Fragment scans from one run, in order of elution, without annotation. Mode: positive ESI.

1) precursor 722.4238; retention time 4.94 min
722.4274 1000, 720.1167 6, 621.3072 168, 565.2451 9, 509.1828 11, 102.1282 106

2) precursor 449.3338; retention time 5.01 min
449.3340 88, 436.3418 379, 419.3185 21, 413.2657 1000, 391.2849 396, 301.1427 41, 279.1591 100, 209.0806 55, 191.0707 41, 167.0345 96, 149.0231 383, 59.0625 494

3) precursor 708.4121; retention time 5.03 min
708.4139 1000, 679.3618 808, 478.3858 22, 413.2655 31, 88.1131 157

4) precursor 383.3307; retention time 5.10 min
383.3289 1000, 350.3408 919, 338.3372 662, 338.2777 38, 247.2583 33, 211.1677 122, 135.1242 49, 135.1127 49, 81.0703 75

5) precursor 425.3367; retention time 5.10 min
383.3527 186, 383.3283 1000, 350.3634 39, 350.3380 640, 338.3673 194, 338.3396 421, 255.1454 101

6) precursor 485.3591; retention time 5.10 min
485.3590 1000, 446.3992 140, 446.3669 58, 429.3688 27, 428.3856 234, 425.3357 55, 390.3223 13, 383.3326 277, 360.2169 6, 350.3427 219, 338.3409 153, 308.3010 29, 307.3031 35, 290.3025 28, 290.2896 39, 251.0153 10, 203.1261 19, 194.0887 18, 190.1188 14, 173.1277 17, 165.0894 17, 164.1088 30, 163.1485 13, 159.0775 17, 139.0728 27, 136.1227 31, 135.1164 12

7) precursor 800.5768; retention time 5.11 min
800.5789 387, 798.5631 1000, 782.5681 318, 780.5511 841, 687.5413 193, 485.3588 428, 446.3935 22, 446.3704 27, 428.3869 80, 425.3410 21, 391.2834 156, 383.3288 53, 350.3393 33, 338.3383 36, 279.1628 24, 184.0728 687, 149.0217 35

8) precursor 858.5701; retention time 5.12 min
858.5740 388, 824.5742 993, 824.5039 78, 806.5647 1000, 800.5750 398, 798.5630 646, 782.5679 430, 780.5498 509, 765.4918 23, 687.5417 147, 485.3581 185, 446.3976 23, 446.3688 20, 428.3945 29, 391.2852 75, 383.3320 25, 184.0728 601, 59.0619 48

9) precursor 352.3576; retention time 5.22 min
352.3566 1000, 279.2091 15, 279.1510 26, 279.0933 574, 277.0766 15, 237.1026 53, 237.0756 55, 237.0623 109, 237.0316 32, 219.0914 93, 219.0542 348, 218.0652 17, 217.0714 17, 196.1071 21, 195.0538 162, 195.0156 226, 191.0759 20, 177.0836 26, 177.0422 118, 177.0095 76, 173.0568 41, 159.0344 15, 156.1368 12, 154.0741 15, 149.0228 268

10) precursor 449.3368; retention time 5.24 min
449.3385 284, 436.3396 547, 391.2836 698, 352.3555 60, 279.1577 146, 209.0806 72, 191.0693 70, 167.0332 144, 149.0230 549, 59.0626 1000

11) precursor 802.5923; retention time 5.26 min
802.5932 651, 784.5846 1000, 701.5576 254, 681.5492 69, 622.4762 23, 184.0731 429

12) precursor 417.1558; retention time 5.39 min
417.1568 703, 335.1894 56, 335.1700 34, 279.1461 51, 279.0948 1000, 237.0985 214, 237.0629 417, 237.0354 72, 229.0022 116, 223.0535 76, 219.0850 157, 219.0576 695, 218.0704 36, 215.1425 45, 209.0764 174, 205.0887 38, 195.0660 46, 195.0536 195, 195.0163 459, 191.0668 62, 183.0306 50, 177.0414 315, 177.0050 111, 173.0482 34, 149.0215 610, 147.1179 108, 131.0830 28, 57.0716 33

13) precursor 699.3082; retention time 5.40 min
697.5248 108, 675.5439 78, 654.4433 1000, 653.4432 52, 640.4586 86, 520.3696 102, 519.3668 67, 516.4641 76, 514.4548 48, 492.5996 84, 492.4601 80, 492.4028 82, 475.2953 61, 417.1590 285, 386.2971 68, 385.2924 45, 363.1750 38, 279.1163 39, 279.0934 255, 237.0999 35, 219.0921 42, 219.0545 120, 184.0723 114, 149.0230 53, 135.0794 39, 129.0546 42, 120.0893 224, 119.0852 715

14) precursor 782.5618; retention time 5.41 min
782.5646 357, 764.5471 60, 723.5478 30, 699.5018 1000, 698.5009 24, 697.5211 24, 654.4435 234, 653.4351 21, 640.4541 37, 516.4628 25, 417.1574 43, 184.0730 115

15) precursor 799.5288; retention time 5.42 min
799.5266 1000, 782.5647 510, 781.5582 95, 764.5532 76, 724.5384 20, 723.5426 18, 723.4896 13, 699.5014 592, 698.4979 14, 697.5217 21, 680.4288 16, 665.4694 13, 654.4426 156, 653.4352 13, 650.4219 14, 640.4577 22, 639.4491 12, 520.3663 14, 515.3527 15, 444.2191 21, 417.1594 16, 392.2863 48, 391.2831 41, 219.1735 19, 184.0730 167, 149.0230 26

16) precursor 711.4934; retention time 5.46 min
711.4929 592, 703.5654 1000, 701.5585 172, 186.0784 25, 185.0761 66, 184.0733 224, 59.0627 54

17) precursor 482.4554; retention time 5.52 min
464.4635 23, 464.4413 103, 461.3858 79, 436.3443 254, 432.2973 22, 431.3664 298, 430.3767 1000, 413.3391 21, 391.2834 162, 283.1736 23, 279.1585 66, 276.2101 23, 264.2671 140, 252.2771 44, 220.1398 47, 206.1228 25, 205.1210 37, 167.0316 100, 166.0938 59, 165.0915 118, 149.0371 45, 149.0231 224, 133.0826 24

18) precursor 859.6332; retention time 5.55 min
859.6330 185, 804.5506 1000, 804.2560 70, 801.5485 403, 784.5258 52, 469.3650 48, 469.3297 22, 414.2690 25, 413.2653 342, 220.1777 21, 219.1742 51, 184.0731 156

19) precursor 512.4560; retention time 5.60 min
445.3698 1000, 327.2038 313, 307.2992 399, 289.2877 93, 231.1341 42, 225.1196 164, 204.1372 208, 204.1240 39, 203.1139 351, 193.0931 76, 177.1124 36, 165.0889 152, 165.0541 117, 139.1120 64, 139.0776 591, 137.0572 64, 133.0830 342, 130.0750 62

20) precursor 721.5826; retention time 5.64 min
721.5800 227, 711.5403 1000, 652.4663 260, 528.4738 179, 184.0733 134

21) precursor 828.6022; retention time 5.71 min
828.6032 753, 810.5938 777, 801.5477 162, 784.5258 48, 219.1737 1000, 203.1420 44, 184.0723 252

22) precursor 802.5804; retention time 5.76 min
785.5269 278, 730.5357 30, 729.4628 35, 220.1771 542, 219.1738 1000

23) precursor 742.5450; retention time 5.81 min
742.5397 294, 715.5738 1000, 689.5585 243, 184.0734 351

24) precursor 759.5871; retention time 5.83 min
754.5373 1000, 752.5157 264, 727.5712 107, 693.4367 39, 627.5317 27, 569.4515 31, 184.0730 301

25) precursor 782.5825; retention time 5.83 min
759.5695 208, 754.5378 1000, 752.5192 231, 727.5745 104, 693.4444 31, 627.5353 24, 569.4497 22, 185.0763 54, 184.0727 380

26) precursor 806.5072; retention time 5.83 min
782.5604 1000, 759.5687 127, 754.5351 589, 752.5179 130, 727.5721 68, 693.4478 25, 185.0750 45, 184.0728 310

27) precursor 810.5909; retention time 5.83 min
810.5981 171, 806.5594 618, 806.5087 1000, 792.5870 45, 782.5591 727, 759.5671 93, 754.5351 431, 752.5142 81, 727.5767 31, 588.3455 24, 370.1717 23, 185.0760 26, 184.0726 230

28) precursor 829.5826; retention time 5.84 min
829.5810 1000, 826.9203 6, 822.5539 23, 822.4771 119, 811.5994 15, 810.5941 36, 806.5565 60, 806.5086 116, 792.5900 6, 782.5578 78, 759.5649 11, 754.5341 43, 752.5186 11, 219.1722 21, 184.0717 17

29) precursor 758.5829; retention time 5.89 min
756.5541 731, 756.1418 31, 186.0778 67, 185.0763 169, 184.0737 1000

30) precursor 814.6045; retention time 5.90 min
814.6044 271, 758.5607 812, 756.5532 1000, 629.5388 65, 184.0731 234

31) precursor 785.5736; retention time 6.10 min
785.5786 1000, 782.5679 403, 725.5533 44, 520.3380 9, 186.0775 32, 185.0761 46, 184.0737 373

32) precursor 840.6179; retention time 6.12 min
840.6202 224, 814.5946 101, 785.5783 355, 782.5695 1000, 756.5529 209, 629.5451 27, 184.0729 183

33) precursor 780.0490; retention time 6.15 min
778.0521 31, 751.5719 830, 744.5518 191, 692.4969 234, 568.5068 145, 184.0732 1000

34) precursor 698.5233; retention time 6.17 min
681.4722 1000, 547.3986 38, 413.3262 25, 119.0857 170

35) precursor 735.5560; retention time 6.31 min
735.5621 535, 732.5523 1000, 186.0772 39, 185.0758 49, 184.0735 588

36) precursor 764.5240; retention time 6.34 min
764.5328 1000, 623.5030 792, 579.5342 380, 184.0728 55

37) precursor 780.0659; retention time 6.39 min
765.5378 690, 760.5732 407, 759.5708 815, 758.5681 1000, 721.4775 250, 624.5051 434, 623.5031 37, 597.4845 180, 580.5380 337, 579.5329 80, 575.5053 64, 502.3280 22, 496.3408 30, 185.0760 58, 184.0731 817, 146.9810 36

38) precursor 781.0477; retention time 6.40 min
765.5863 33, 765.5365 337, 761.5748 83, 760.5757 493, 759.5710 1000, 758.5689 955, 745.4810 24, 722.4776 215, 721.4764 647, 624.5065 197, 598.4902 143, 597.4847 617, 580.5375 192, 579.5322 57, 576.5088 53, 575.5014 200, 185.0768 64, 184.0729 911, 146.9814 110

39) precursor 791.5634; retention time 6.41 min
791.5627 241, 784.5778 1000, 783.5718 91, 782.5681 73, 759.5700 48, 758.5675 107, 650.5203 84, 606.5530 115, 185.0760 74, 184.0735 404

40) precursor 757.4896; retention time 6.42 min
185.0756 31, 184.0729 1000

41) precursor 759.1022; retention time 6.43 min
757.5559 25, 757.1405 71, 756.1422 56, 496.3387 34, 185.0750 172, 184.9602 60, 184.8643 29, 184.8499 28, 184.0731 1000, 125.0000 113, 86.0976 50

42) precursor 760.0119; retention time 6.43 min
758.1357 20, 757.1396 64, 186.0778 41, 185.0759 374, 184.9607 37, 184.0733 1000, 125.0000 77, 86.0978 31

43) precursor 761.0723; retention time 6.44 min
759.5710 107, 186.0776 107, 185.0763 256, 184.0735 1000, 124.9995 30

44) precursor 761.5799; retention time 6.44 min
761.5751 1000, 759.1287 12, 187.0804 6, 186.0776 51, 185.0763 75, 184.0736 216

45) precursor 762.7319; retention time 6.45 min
760.5749 94, 760.1387 23, 759.1257 23, 187.0795 69, 186.0772 390, 185.0759 434, 184.0729 1000

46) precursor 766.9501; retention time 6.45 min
762.5811 666, 761.5767 167, 759.5714 45, 758.5687 1000, 625.5159 66, 186.0772 22, 185.0764 20, 184.0729 271

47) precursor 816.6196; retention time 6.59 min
808.5812 26, 790.5725 865, 758.5670 1000, 649.5162 22, 631.5641 38, 605.5490 48, 184.0728 359

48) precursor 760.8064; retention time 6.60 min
758.1377 76, 742.5399 130, 601.5196 150, 186.0784 146, 185.0769 373, 184.0739 1000, 125.0000 25

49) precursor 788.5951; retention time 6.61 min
788.5982 1000, 772.5858 812, 766.5732 144, 625.5184 22, 186.0778 50, 185.0762 55, 184.0733 252

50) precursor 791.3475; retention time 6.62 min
788.5972 1000, 787.5934 33, 772.5856 304, 766.5747 45, 606.5517 43, 186.0776 29, 185.0774 49, 184.0732 252

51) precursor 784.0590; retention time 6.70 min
782.0705 111, 768.5804 46, 184.9605 31, 184.0732 1000, 124.9999 32

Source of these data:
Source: Homo sapiens
Material: plasma
Project: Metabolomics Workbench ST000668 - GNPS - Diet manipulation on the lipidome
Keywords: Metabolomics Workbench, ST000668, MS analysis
